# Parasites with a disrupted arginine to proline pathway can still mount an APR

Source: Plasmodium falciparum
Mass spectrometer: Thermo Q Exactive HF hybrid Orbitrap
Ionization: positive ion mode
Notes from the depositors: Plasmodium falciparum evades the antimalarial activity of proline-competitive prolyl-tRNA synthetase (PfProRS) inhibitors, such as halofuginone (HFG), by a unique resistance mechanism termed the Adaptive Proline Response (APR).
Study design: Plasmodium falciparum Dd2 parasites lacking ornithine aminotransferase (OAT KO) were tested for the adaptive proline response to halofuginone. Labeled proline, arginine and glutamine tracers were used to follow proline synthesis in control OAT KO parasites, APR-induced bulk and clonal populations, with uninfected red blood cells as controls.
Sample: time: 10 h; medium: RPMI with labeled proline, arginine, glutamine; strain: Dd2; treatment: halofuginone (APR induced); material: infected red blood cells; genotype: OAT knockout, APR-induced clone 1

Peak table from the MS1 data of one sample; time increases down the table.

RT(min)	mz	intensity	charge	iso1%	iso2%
6.62	101.071	1.3e6	-	-	-
6.63	141.000	3.8e5	-	-	-
6.63	143.118	1.4e6	-	-	-
6.64	100.076	2.7e6	-	-	-
6.64	172.133	6.1e5	-	-	-
6.64	187.225	1.5e6	-	-	-
6.64	100.112	5.4e5	-	-	-
6.66	155.154	4.3e5	1	9	-
6.67	216.085	6.6e5	-	-	-
6.67	114.066	5.3e5	-	-	-
6.67	141.000	4.5e5	-	-	-
6.67	118.065	4.4e5	-	-	-
6.67	766.573	9.7e5	1	44	-
6.68	184.073	4.2e5	-	-	-
6.68	100.076	2.4e6	-	-	-
6.68	114.066	6.0e5	-	-	-
6.68	794.604	4.1e5	1	51	-
6.69	172.133	4.4e5	-	-	-
6.70	187.225	1.1e6	-	-	-
6.70	74.096	1.0e6	-	-	-
6.70	796.583	6.5e5	1	48	-
6.70	87.622	5.0e5	-	-	-
6.71	102.128	1.6e6	1	7	-
6.71	130.159	6.4e5	-	-	-
6.71	86.950	5.1e5	-	-	-
6.71	87.398	4.5e5	-	-	-
6.71	794.568	4.2e5	1	49	-
6.71	768.589	9.0e5	-	-	-
6.71	86.950	5.6e5	-	-	-
6.71	86.951	3.5e5	-	-	-
6.72	205.097	6.3e5	-	-	-
6.73	158.027	1.2e6	-	-	-
6.73	188.071	4.1e5	1	13	-
6.73	798.599	3.7e5	1	59	-
6.73	769.592	5.0e5	-	-	-
6.73	744.589	1.5e6	1	42	9
6.74	87.398	1.7e6	-	-	-
6.74	87.399	1.0e6	-	-	-
6.74	742.574	7.6e5	1	51	-
6.74	197.151	5.7e5	-	-	-
6.74	196.648	4.4e5	1	15	-
6.74	197.154	3.8e5	2	17	-
6.74	196.651	3.4e5	1	19	-
6.74	428.373	2.0e6	1	27	4
6.74	196.170	1.9e6	-	-	-
6.74	87.734	1.0e6	-	-	-
6.74	87.623	1.0e6	-	-	-
6.74	84.508	9.9e5	-	-	-
6.74	87.510	8.2e5	-	-	-
6.74	87.174	7.6e5	-	-	-
6.74	87.175	4.7e5	-	-	-
6.74	87.286	3.4e5	-	-	-
6.75	87.622	2.1e6	-	-	-
6.76	730.573	5.9e5	1	51	-
6.76	198.185	2.4e6	-	-	-
6.77	772.583	3.2e6	1	49	-
6.77	770.567	7.6e5	1	66	-
6.77	84.731	6.4e5	-	-	-
6.77	791.634	4.5e5	-	-	-
6.77	764.594	3.5e5	-	-	-
6.78	84.620	1.7e6	-	-	-
6.78	190.398	5.1e5	-	-	-
6.78	190.144	1.5e6	2	12	-
6.79	84.619	2.7e6	-	-	-
6.79	190.395	7.4e5	-	-	-
6.80	84.284	1.4e6	-	-	-
6.80	84.732	7.1e5	-	-	-
6.80	189.640	3.9e5	-	-	-
6.80	84.509	2.6e6	-	-	-
6.80	190.144	1.3e6	-	-	-
6.82	184.073	2.4e6	-	-	-
6.82	744.553	2.0e6	1	49	-
6.82	81.505	4.8e5	-	-	-
6.82	768.549	4.6e5	-	-	-
6.82	82.950	3.7e5	-	-	-
6.83	780.535	3.5e5	1	62	-
6.83	81.617	2.1e6	-	-	-
6.83	754.535	1.3e6	1	46	-
6.83	81.393	1.1e6	-	-	-
6.83	81.729	8.9e5	-	-	-
6.83	81.394	7.6e5	-	-	-
6.83	81.729	6.0e5	-	-	-
6.83	183.640	5.1e5	-	-	-
6.83	742.536	4.4e5	-	-	-
6.83	183.643	3.8e5	-	-	-
6.84	158.027	1.2e6	-	-	-
6.84	74.096	8.4e5	-	-	-
6.84	141.000	4.8e5	-	-	-
6.85	81.618	1.8e6	-	-	-
6.85	81.618	1.0e6	-	-	-
6.86	718.537	1.6e6	1	47	-
6.86	776.579	5.3e5	-	-	-
6.86	728.521	1.3e6	1	44	-
6.86	774.563	8.8e5	1	54	-
6.86	102.128	7.6e5	-	-	-
6.86	122.097	3.4e5	-	-	-
6.87	704.521	2.8e6	1	41	-
6.87	258.170	7.8e5	1	18	-
6.87	158.027	1.2e6	-	-	-
6.87	118.065	4.4e5	1	14	-
6.87	195.036	3.7e5	-	-	-
6.88	143.118	5.6e5	-	-	-
6.89	102.128	6.9e5	-	-	-
6.89	174.136	2.9e6	-	-	-
6.90	128.131	1.1e6	-	-	-
6.90	143.118	7.4e5	1	11	-
6.90	692.521	4.4e5	1	32	8
6.90	371.326	3.6e5	1	31	-
6.91	187.225	1.0e6	-	-	-
6.91	102.128	7.3e5	-	-	-
6.91	166.086	6.4e5	-	-	-
6.92	124.087	3.1e6	-	-	-
6.92	130.159	5.5e5	-	-	-
6.93	678.505	6.5e5	1	43	12
6.93	166.086	9.6e5	1	10	-
6.94	127.125	1.7e6	-	-	-
6.94	138.128	6.9e5	-	-	-
6.94	172.133	4.4e5	-	-	-
6.94	196.170	2.5e6	-	-	-
6.94	129.134	6.4e5	-	-	-
6.94	130.159	5.9e5	-	-	-
6.94	144.982	3.8e5	-	-	-
6.96	100.076	2.4e6	-	-	-
6.96	218.100	8.5e5	-	-	-
6.96	146.165	3.5e5	-	-	-
6.97	127.125	9.5e5	-	-	-
6.98	250.180	1.1e6	-	-	-
6.98	138.128	7.9e5	1	11	-
6.98	158.027	1.2e6	-	-	-
6.98	141.000	4.6e5	-	-	-
6.98	216.085	8.4e5	-	-	-
6.99	196.170	2.6e6	1	14	-
6.99	187.225	1.0e6	-	-	-
6.99	118.065	4.6e5	-	-	-
6.99	194.115	4.3e5	-	-	-
7.00	175.140	9.0e5	-	-	-
7.00	146.165	5.6e5	-	-	-
7.01	231.170	5.0e5	1	14	-
7.01	101.071	1.6e6	-	-	-
7.01	195.088	5.2e5	-	-	-
7.01	172.133	3.9e5	-	-	-
7.01	144.982	3.7e5	-	-	-
7.02	158.027	1.1e6	-	-	-
7.02	141.000	3.7e5	-	-	-
7.02	130.159	5.8e5	-	-	-
7.03	196.170	2.5e6	-	-	-
7.03	199.189	4.8e5	-	-	-
7.03	194.115	4.2e5	-	-	-
7.03	102.128	7.3e5	-	-	-
7.03	279.093	7.3e5	-	-	-
7.04	124.087	2.9e6	-	-	-
7.04	130.159	6.0e5	-	-	-
7.04	182.081	5.8e5	1	11	-
7.04	704.485	5.0e5	1	45	-
7.04	343.295	5.1e5	1	20	-
7.04	152.107	3.7e5	-	-	-
7.05	144.982	4.0e5	-	-	-
7.05	124.087	2.9e6	-	-	-
7.06	158.027	9.8e5	-	-	-
7.06	102.128	7.3e5	-	-	-
7.06	216.085	6.7e5	-	-	-
7.06	146.165	6.3e5	-	-	-
7.06	198.185	3.2e6	-	-	-
7.06	124.087	2.7e6	-	-	-
7.06	196.170	2.3e6	-	-	-
7.06	152.107	9.3e5	-	-	-
7.07	74.096	1.9e6	-	-	-
7.07	644.425	4.0e5	1	33	11
7.07	182.081	3.6e5	-	-	-
7.07	146.165	6.0e5	-	-	-
7.07	130.159	5.9e5	-	-	-
7.07	172.133	4.0e5	-	-	-
7.08	279.093	7.2e5	-	-	-
7.08	152.107	1.1e6	1	11	-
7.09	158.027	9.4e5	-	-	-
7.10	102.128	7.0e5	-	-	-
7.10	158.027	1.0e6	-	-	-
7.10	172.133	4.0e5	-	-	-
7.11	118.065	4.0e5	-	-	-
7.11	141.000	3.7e5	-	-	-
7.13	102.128	7.3e5	-	-	-
7.13	100.076	2.2e6	-	-	-
7.13	158.027	1.0e6	-	-	-
7.14	678.469	2.7e6	1	40	9
7.14	184.073	6.5e5	1	6	-
7.14	700.451	5.0e5	1	38	5
7.15	141.000	3.8e5	-	-	-
7.15	198.185	3.0e6	-	-	-
7.15	101.071	1.0e6	-	-	-
7.16	196.170	2.3e6	-	-	-
7.16	694.464	4.2e5	1	37	-
7.16	192.159	4.2e5	-	-	-
7.17	132.102	1.8e6	1	8	-
7.17	118.065	3.5e5	-	-	-
7.17	74.096	2.4e6	1	5	-
7.17	100.076	2.2e6	-	-	-
7.17	172.133	3.9e5	-	-	-
7.17	676.453	1.3e6	1	38	-
7.17	787.667	1.3e6	1	48	12
7.17	279.093	7.5e5	-	-	-
7.17	785.652	6.6e5	1	52	-
7.18	132.102	2.3e6	1	6	-
7.18	86.096	6.2e5	1	6	-
7.19	216.085	6.3e5	-	-	-
7.20	130.159	5.4e5	-	-	-
7.20	172.133	3.9e5	-	-	-
7.21	198.185	3.2e6	-	-	-
7.21	196.170	2.4e6	1	13	1
7.21	158.027	1.1e6	-	-	-
7.21	664.454	6.7e5	1	36	-
7.22	216.085	7.5e5	-	-	-
7.22	141.000	4.0e5	-	-	-
7.23	102.128	7.8e5	-	-	-
7.23	172.133	3.9e5	-	-	-
7.23	194.115	3.7e5	-	-	-
7.23	733.621	4.9e5	1	41	-
7.24	158.027	1.1e6	-	-	-
7.25	144.982	4.4e5	-	-	-
7.25	198.185	3.2e6	-	-	-
7.25	196.170	2.6e6	1	14	-
7.25	124.087	1.0e6	-	-	-
7.25	279.093	8.2e5	-	-	-
7.25	146.165	7.9e5	-	-	-
7.25	130.159	5.3e5	-	-	-
7.25	672.420	5.0e5	1	36	-
7.25	118.065	4.5e5	-	-	-
7.25	667.437	4.3e5	-	-	-
7.26	100.076	2.3e6	-	-	-
7.26	102.128	8.2e5	-	-	-
7.27	158.027	1.2e6	-	-	-
7.27	118.065	4.6e5	-	-	-
7.27	141.000	4.3e5	-	-	-
7.27	666.433	1.2e6	-	-	-
7.27	216.085	7.8e5	-	-	-
7.28	196.170	2.5e6	1	1	-
7.28	318.167	6.4e5	-	-	-
7.29	144.982	4.1e5	-	-	-
7.30	731.605	1.4e6	1	44	9
7.30	705.589	8.5e5	1	45	12
7.30	729.590	5.5e5	1	45	-
7.30	194.115	4.0e5	-	-	-
7.31	141.000	4.0e5	-	-	-
7.31	132.102	1.4e6	1	6	-
7.31	118.065	3.8e5	-	-	-
7.31	146.165	7.0e5	1	10	-
7.31	130.159	5.3e5	-	-	-
7.31	302.196	3.8e5	-	-	-
7.31	197.173	3.6e5	-	-	-
7.32	124.087	9.2e5	-	-	-
7.32	102.128	8.3e5	-	-	-
7.32	279.093	7.7e5	-	-	-
7.32	86.096	5.4e5	-	-	-
7.32	194.115	4.6e5	-	-	-
7.33	118.065	3.8e5	-	-	-
7.33	172.133	3.8e5	-	-	-
7.34	141.000	3.9e5	-	-	-
7.34	100.076	2.3e6	-	-	-
7.34	102.128	7.7e5	-	-	-
7.34	146.165	7.1e5	-	-	-
7.34	194.115	4.3e5	-	-	-
7.35	279.093	7.2e5	-	-	-
7.35	184.073	5.7e5	1	7	-
7.35	637.426	5.0e5	-	-	-
7.35	118.065	4.3e5	-	-	-
7.36	198.185	3.1e6	-	-	-
7.36	636.422	1.3e6	-	-	-
7.36	78.173	3.7e5	-	-	-
7.37	231.116	4.5e5	-	-	-
7.37	130.159	4.5e5	-	-	-
7.38	226.951	8.9e5	-	-	-
7.38	701.558	8.7e5	1	43	-
7.38	86.096	5.0e5	-	-	-
7.38	130.159	4.9e5	-	-	-
7.39	216.085	6.6e5	-	-	-
7.39	104.107	4.9e5	1	7	-
7.39	118.065	4.2e5	-	-	-
7.39	196.170	2.3e6	1	12	-
7.39	100.076	2.2e6	1	6	-
7.39	102.128	7.8e5	-	-	-
7.39	146.165	7.0e5	-	-	-
7.39	689.558	4.3e5	1	44	9
7.40	227.955	6.0e5	-	-	-
7.40	144.982	4.7e5	-	-	-
7.41	725.555	3.0e6	1	43	10
7.41	74.096	2.8e6	-	-	-
7.41	793.543	5.7e5	1	44	10
7.41	723.540	4.6e5	-	-	-
7.42	236.164	1.4e6	1	16	-
7.42	194.115	5.7e5	-	-	-
7.43	697.524	6.2e5	1	45	-
7.43	711.540	4.8e5	1	41	-
7.43	228.955	3.0e6	-	-	-
7.45	362.938	3.7e5	-	-	-
7.45	236.071	2.7e6	-	-	-
7.45	160.968	8.8e5	-	-	-
7.45	600.882	4.6e5	-	-	-
7.47	218.919	5.1e5	-	-	-
7.47	572.332	4.7e5	1	28	-
7.47	703.364	9.0e5	-	-	-
7.47	132.003	8.6e5	-	-	-
7.47	107.727	7.0e5	-	-	-
7.47	669.370	6.3e5	-	-	-
7.47	78.094	5.8e5	-	-	-
7.47	107.728	5.1e5	-	-	-
7.47	90.731	4.5e5	-	-	-
7.47	70.541	4.3e5	-	-	-
7.47	78.095	3.7e5	-	-	-
7.48	668.869	2.4e6	-	-	-
7.48	90.730	7.0e5	-	-	-
7.48	70.540	6.9e5	-	-	-
7.48	85.648	4.6e5	-	-	-
7.48	124.724	3.9e5	-	-	-
7.48	737.358	1.6e6	2	49	-
7.49	771.351	1.5e6	-	-	-
7.49	296.942	4.9e5	-	-	-
7.50	430.930	4.7e5	-	-	-
7.50	226.958	2.5e6	-	-	-
7.50	159.967	2.1e6	-	-	-
7.50	158.960	7.5e5	-	-	-
7.50	226.970	6.1e5	-	-	-
7.50	158.968	5.9e5	-	-	-
7.52	226.931	7.6e5	-	-	-
7.52	226.964	3.8e5	-	-	-
7.52	226.961	9.9e5	-	-	-
7.53	226.932	4.7e5	-	-	-
7.53	158.027	8.0e5	-	-	-
7.54	226.958	1.7e6	-	-	-
7.55	196.170	1.5e6	-	-	-
7.55	74.096	1.5e6	-	-	-
7.56	102.128	9.7e5	1	11	-
7.56	216.923	2.1e6	-	-	-
7.58	158.027	1.1e6	-	-	-
7.59	226.945	1.0e6	-	-	-
7.59	187.225	9.0e5	-	-	-
7.60	216.922	2.3e6	1	3	-
7.60	196.170	1.9e6	-	-	-
7.60	170.100	1.4e6	1	7	-
7.60	352.897	6.4e5	-	-	-
7.60	100.076	2.0e6	-	-	-
7.60	124.087	7.7e5	-	-	-
7.60	420.884	6.5e5	-	-	-
7.60	226.946	5.9e5	-	-	-
7.60	158.027	9.5e5	-	-	-
7.61	218.919	6.1e5	-	-	-
7.61	488.872	4.5e5	-	-	-
7.61	80.948	5.5e5	-	-	-
7.62	118.123	8.6e5	-	-	-
7.62	228.955	1.2e6	-	-	-
7.63	100.076	2.0e6	-	-	-
7.63	118.086	3.6e5	-	-	-
7.63	442.049	3.4e5	-	-	-
7.63	374.062	3.4e5	1	12	-
7.64	80.131	2.9e6	-	-	-
7.64	254.899	2.5e6	-	-	-
7.64	196.170	1.9e6	-	-	-
7.64	216.923	1.3e6	-	-	-
7.64	238.087	4.8e5	-	-	-
7.64	262.906	8.3e5	-	-	-
7.65	526.849	1.2e6	-	-	-
7.65	594.836	9.8e5	1	10	-
7.65	124.087	6.3e5	-	-	-
7.65	662.823	6.3e5	1	9	-
7.65	730.810	4.7e5	1	11	-
7.65	158.027	1.4e6	-	-	-
7.66	436.879	2.5e6	1	4	-
7.66	100.076	2.2e6	-	-	-
7.66	368.892	2.1e6	-	-	-
7.66	504.867	1.2e6	1	8	5
7.66	458.861	1.1e6	1	6	-
7.66	80.131	2.8e6	-	-	-
7.66	390.874	1.7e6	1	4	-
7.66	124.938	1.2e6	-	-	-
7.66	646.807	5.0e5	-	-	-
7.66	572.854	4.0e5	-	-	-
7.66	728.407	4.0e5	1	36	-
7.67	306.075	2.1e6	1	9	2
7.67	186.912	1.7e6	-	-	-
7.67	222.149	2.6e6	1	15	-
7.67	194.115	1.0e6	1	15	-
7.67	420.863	3.9e5	-	-	-
7.68	124.938	1.7e6	-	-	-
7.68	448.811	5.9e5	-	-	-
7.69	306.870	3.0e6	-	-	-
7.69	442.845	2.4e6	-	-	-
7.69	426.829	1.8e6	-	-	-
7.69	510.833	1.3e6	1	5	4
7.69	278.922	1.0e6	-	-	-
7.69	494.817	8.7e5	-	-	-
7.69	244.896	8.1e5	-	-	-
7.69	516.799	7.9e5	-	-	-
7.69	118.123	7.7e5	1	9	-
7.69	240.925	6.9e5	-	-	-
7.69	546.788	6.8e5	-	-	-
7.69	584.786	5.7e5	-	-	-
7.69	301.075	4.5e5	1	26	-
7.69	183.975	4.5e5	-	-	-
7.69	622.782	4.4e5	-	-	-
7.69	616.357	4.4e5	1	35	-
7.69	684.344	4.2e5	-	-	-
7.69	568.770	3.9e5	-	-	-
